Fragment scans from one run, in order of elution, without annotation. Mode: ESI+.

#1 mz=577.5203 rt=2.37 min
Product m/z, rel_int
569.063, 86
559.867, 145
558.775, 72
555.912, 79
551.270, 68
535.825, 60
514.867, 71
444.343, 57
313.352, 86
265.272, 999
263.104, 59
248.149, 62
247.249, 150
239.212, 496
152.114, 74
151.132, 118
150.164, 80
137.036, 109

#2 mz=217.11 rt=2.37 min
Product m/z, rel_int
199.152, 999
175.964, 823
173.128, 662
155.070, 268
143.128, 164
129.111, 179
116.071, 40

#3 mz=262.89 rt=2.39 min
Product m/z, rel_int
262.888, 999
257.196, 39
186.034, 42
164.929, 107
111.058, 45
108.923, 41

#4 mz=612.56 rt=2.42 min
Product m/z, rel_int
595.690, 633
594.398, 421
577.818, 733
576.099, 215
569.185, 318
549.460, 175
484.383, 183
477.315, 162
459.080, 166
438.061, 192
426.967, 417
372.240, 212
358.208, 434
357.271, 714
355.179, 219
339.357, 999
313.385, 404
283.147, 181

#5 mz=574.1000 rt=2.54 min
Product m/z, rel_int
565.696, 30
557.293, 20
556.002, 21
542.169, 800
524.146, 999
523.175, 30
428.224, 82
348.177, 823
330.132, 31
232.155, 86
136.006, 93

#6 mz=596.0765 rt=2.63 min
Product m/z, rel_int
587.608, 515
584.424, 999
578.957, 258
578.051, 525
566.201, 119
564.320, 712
560.320, 155
553.931, 161
552.935, 137
546.267, 361
536.424, 123
461.190, 221
450.309, 195
443.096, 238
393.289, 206
370.227, 692
339.382, 167
250.154, 283

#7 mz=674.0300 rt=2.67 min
Product m/z, rel_int
665.558, 536
664.648, 165
662.878, 144
657.456, 283
656.575, 432
655.850, 999
648.296, 248
642.408, 416
639.300, 272
624.826, 238
614.213, 186
611.529, 221
572.663, 180
569.317, 237
548.129, 245
544.271, 234
387.398, 173
359.085, 133

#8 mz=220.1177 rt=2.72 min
Product m/z, rel_int
202.791, 30
202.042, 999
184.072, 136
89.974, 439

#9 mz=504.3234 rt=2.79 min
Product m/z, rel_int
431.234, 202
375.172, 999
319.109, 165
191.092, 21
161.045, 26
147.065, 50
133.086, 73
103.075, 26
103.039, 245

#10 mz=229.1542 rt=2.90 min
Product m/z, rel_int
212.256, 246
211.182, 999
197.118, 270
193.050, 130
187.226, 62
185.133, 140
184.173, 130
183.173, 147
176.098, 163
171.099, 69
170.094, 144
169.198, 83
165.940, 60
155.170, 227
154.196, 77
143.110, 56
141.104, 405
67.012, 72

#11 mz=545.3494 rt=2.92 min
Product m/z, rel_int
536.964, 506
536.245, 323
528.394, 325
527.578, 932
514.407, 90
513.395, 252
510.392, 170
501.218, 65
500.353, 999
499.608, 194
487.254, 134
482.342, 256
456.203, 98
441.405, 76
387.331, 65
382.726, 76
327.248, 125
216.156, 70

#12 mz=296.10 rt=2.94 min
Product m/z, rel_int
279.241, 139
278.185, 434
265.778, 29
264.144, 162
251.220, 190
250.137, 39
246.291, 28
243.206, 99
233.092, 32
221.112, 27
208.016, 30
199.192, 149
180.086, 34
167.104, 30
136.962, 60
136.055, 999
133.123, 34
126.067, 28

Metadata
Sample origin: Papio anubis
Acquired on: LTQ Orbitrap Velos (Thermo Scientific)
Preparation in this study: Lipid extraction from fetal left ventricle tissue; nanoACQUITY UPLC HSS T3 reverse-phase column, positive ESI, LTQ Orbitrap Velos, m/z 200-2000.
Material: fetal cardiac tissue
Study: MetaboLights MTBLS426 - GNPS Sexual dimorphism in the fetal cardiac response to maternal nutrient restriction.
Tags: Papio anubis
